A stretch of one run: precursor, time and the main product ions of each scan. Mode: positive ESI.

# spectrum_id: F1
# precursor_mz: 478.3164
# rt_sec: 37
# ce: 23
# Ion m/z	Abund
202.066	999
356.867	590
387.059	550
144.049	522
332.187	494
271.056	491

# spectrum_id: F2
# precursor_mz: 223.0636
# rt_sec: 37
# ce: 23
# Ion m/z	Abund
223.063	999
69.098	173
147.100	125
84.036	124
141.150	123
188.214	119
196.153	118

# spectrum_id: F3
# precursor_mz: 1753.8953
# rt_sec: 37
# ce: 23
# Ion m/z	Abund
412.555	999
800.566	978
1368.773	913
392.757	902
565.018	880
256.648	812

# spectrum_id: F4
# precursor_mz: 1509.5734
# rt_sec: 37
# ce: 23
# Ion m/z	Abund
612.001	999
215.042	982
278.219	951
176.940	947
191.560	926
301.080	923
259.580	913

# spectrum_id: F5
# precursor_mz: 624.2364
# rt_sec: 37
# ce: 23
# Ion m/z	Abund
221.083	999
228.084	947
116.115	855
613.827	816
224.753	774

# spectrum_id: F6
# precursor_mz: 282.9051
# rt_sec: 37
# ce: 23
# Ion m/z	Abund
122.082	999
165.039	946
171.978	923
115.040	916

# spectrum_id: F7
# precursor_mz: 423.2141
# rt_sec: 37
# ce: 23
# Ion m/z	Abund
423.214	999
159.822	83
288.095	80
103.993	73
102.112	71

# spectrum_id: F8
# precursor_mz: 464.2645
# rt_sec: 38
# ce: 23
# Ion m/z	Abund
263.771	999
198.993	974
224.033	974
336.864	899
86.076	849
62.046	846
424.778	798
67.906	796

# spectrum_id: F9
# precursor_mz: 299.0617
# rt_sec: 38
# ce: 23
# Ion m/z	Abund
202.066	999
202.089	860
214.900	430
116.004	418

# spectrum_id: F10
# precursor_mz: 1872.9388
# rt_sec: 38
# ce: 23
# Ion m/z	Abund
202.089	999
192.973	553
746.494	523
366.559	507
267.068	480
587.930	454

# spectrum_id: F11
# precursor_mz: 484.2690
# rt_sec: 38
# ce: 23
# Ion m/z	Abund
484.275	999
225.838	456
102.036	432
69.943	430
363.134	429
282.112	425
411.249	384
331.945	375
193.219	373
365.160	364
103.129	330

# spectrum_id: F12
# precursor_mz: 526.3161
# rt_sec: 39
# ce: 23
# Ion m/z	Abund
196.238	999
437.403	830
253.806	813
450.269	793

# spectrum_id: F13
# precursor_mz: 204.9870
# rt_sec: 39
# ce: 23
# Ion m/z	Abund
204.987	999
88.978	283
202.066	240
95.050	120
117.123	112

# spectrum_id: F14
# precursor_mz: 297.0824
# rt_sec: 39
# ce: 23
# Ion m/z	Abund
217.133	999
117.864	988
191.208	985
52.014	873
168.153	869
161.894	843
256.039	837
279.289	837

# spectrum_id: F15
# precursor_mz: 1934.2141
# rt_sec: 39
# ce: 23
# Ion m/z	Abund
929.348	999
799.390	946
621.061	928
262.487	874
217.136	871
998.327	852
581.556	821
380.722	769
204.305	674

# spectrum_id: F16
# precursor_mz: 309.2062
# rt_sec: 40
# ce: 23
# Ion m/z	Abund
154.594	999
207.290	960
73.745	950
84.948	930
115.800	920
233.048	918
51.223	859
70.868	803
52.040	774
61.663	764

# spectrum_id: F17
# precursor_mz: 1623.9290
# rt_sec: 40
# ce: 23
# Ion m/z	Abund
858.172	999
1132.330	974
1035.110	968
714.628	929
152.044	845
452.253	782

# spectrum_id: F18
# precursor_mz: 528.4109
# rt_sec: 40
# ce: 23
# Ion m/z	Abund
64.946	999
258.882	912
361.932	832
296.979	826
153.087	759

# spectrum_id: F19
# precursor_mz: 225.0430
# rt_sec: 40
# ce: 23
# Ion m/z	Abund
225.042	999
94.096	373
118.120	360
88.103	338
215.270	336
54.002	316
51.934	310

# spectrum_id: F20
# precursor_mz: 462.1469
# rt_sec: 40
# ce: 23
# Ion m/z	Abund
130.027	999
138.860	879
110.052	763
121.023	662

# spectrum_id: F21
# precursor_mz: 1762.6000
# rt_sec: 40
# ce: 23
# Ion m/z	Abund
156.807	999
345.389	943
208.027	903
1074.016	888
211.395	875
221.545	856
1014.212	830
227.074	824

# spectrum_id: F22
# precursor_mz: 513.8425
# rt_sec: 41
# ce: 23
# Ion m/z	Abund
387.740	999
65.046	934
262.733	920
366.417	843

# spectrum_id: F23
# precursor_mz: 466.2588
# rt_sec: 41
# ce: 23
# Ion m/z	Abund
53.945	999
220.983	996
384.152	978
80.008	944
433.773	938
363.745	875
99.974	861

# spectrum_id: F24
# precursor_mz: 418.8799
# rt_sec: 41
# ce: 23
# Ion m/z	Abund
55.534	999
84.781	902
89.074	821
50.035	804
93.708	775

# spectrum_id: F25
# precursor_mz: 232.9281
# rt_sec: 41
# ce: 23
# Ion m/z	Abund
202.089	999
111.099	598
122.999	570

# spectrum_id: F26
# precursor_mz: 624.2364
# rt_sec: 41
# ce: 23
# Ion m/z	Abund
446.324	999
167.129	947
191.185	897
167.879	892
234.851	864
324.345	857

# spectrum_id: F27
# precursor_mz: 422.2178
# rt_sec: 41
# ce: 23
# Ion m/z	Abund
202.066	999
175.020	737
144.820	669
151.807	648
405.144	645
94.935	568

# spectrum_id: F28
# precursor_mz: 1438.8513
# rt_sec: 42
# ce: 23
# Ion m/z	Abund
769.007	999
340.912	967
761.322	899
161.888	883
166.862	826
187.180	802

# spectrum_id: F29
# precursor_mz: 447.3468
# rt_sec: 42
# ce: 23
# Ion m/z	Abund
129.522	999
213.373	965
71.777	925
63.409	921
397.499	917
361.369	898
171.554	898
176.025	874
214.226	871

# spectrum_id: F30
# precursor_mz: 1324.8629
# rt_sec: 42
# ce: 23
# Ion m/z	Abund
334.389	999
337.888	745
456.148	738

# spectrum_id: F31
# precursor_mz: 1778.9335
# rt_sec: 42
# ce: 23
# Ion m/z	Abund
804.124	999
553.188	935
782.503	871
161.950	834
1045.433	802
1589.030	787
369.053	779
291.625	728

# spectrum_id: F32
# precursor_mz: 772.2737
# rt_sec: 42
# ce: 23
# Ion m/z	Abund
275.970	999
80.948	958
390.298	895
175.891	888
369.304	855
249.072	799
757.153	782
287.766	746
129.087	742

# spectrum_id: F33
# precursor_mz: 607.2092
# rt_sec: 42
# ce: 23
# Ion m/z	Abund
308.756	999
214.118	994
466.741	988
597.889	915
388.281	835

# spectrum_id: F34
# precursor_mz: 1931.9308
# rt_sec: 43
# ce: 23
# Ion m/z	Abund
1249.307	999
925.601	827
1133.262	780
191.218	772
154.930	739
277.263	738
377.739	734
464.971	733
528.508	722
187.770	696
188.598	674

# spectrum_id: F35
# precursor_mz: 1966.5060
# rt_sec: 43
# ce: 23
# Ion m/z	Abund
1622.105	999
525.706	977
980.243	829
1016.384	809
461.202	771

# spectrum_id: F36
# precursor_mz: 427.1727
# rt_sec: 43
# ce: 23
# Ion m/z	Abund
427.172	999
131.913	212
228.935	212
219.192	202
355.291	194
229.254	191
296.258	186
78.053	182
140.959	182

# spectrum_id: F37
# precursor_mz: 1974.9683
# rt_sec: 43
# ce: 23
# Ion m/z	Abund
202.089	999
1745.215	612
550.552	593
1431.333	584
254.122	553
432.508	543
400.851	539
1340.396	538
378.055	520
776.867	516
290.853	511
501.816	452

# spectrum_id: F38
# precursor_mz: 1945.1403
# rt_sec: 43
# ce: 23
# Ion m/z	Abund
346.320	999
1015.691	954
1739.914	898
835.479	858
227.697	817
522.700	804
806.675	789
427.173	729
263.181	728
188.616	719
363.237	708
421.709	676

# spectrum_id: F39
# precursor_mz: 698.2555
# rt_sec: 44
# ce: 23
# Ion m/z	Abund
295.103	999
369.123	763
239.095	722
299.062	640
305.890	472
225.043	464
221.084	412
392.995	406
111.881	399
90.977	392
92.016	390
615.343	383
96.092	365
242.100	357
402.731	342
157.116	340

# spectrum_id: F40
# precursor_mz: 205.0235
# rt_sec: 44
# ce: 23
# Ion m/z	Abund
205.023	999
88.978	251
69.008	134
193.070	119
147.824	118
128.993	115
87.900	111
100.927	104

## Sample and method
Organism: Homo sapiens
Mass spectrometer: Thermo Orbitrap Exploris 240
Preparation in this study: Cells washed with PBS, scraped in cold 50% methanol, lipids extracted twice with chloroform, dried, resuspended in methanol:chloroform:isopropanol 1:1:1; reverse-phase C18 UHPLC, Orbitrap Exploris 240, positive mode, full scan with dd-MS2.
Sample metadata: time: 72 hours post infection; treatment: mock infection; material: cultured fibroblast cells; strain: HFF-hTERT fibroblasts; sample source: Primary human fibroblast cells (HFF)
Dataset: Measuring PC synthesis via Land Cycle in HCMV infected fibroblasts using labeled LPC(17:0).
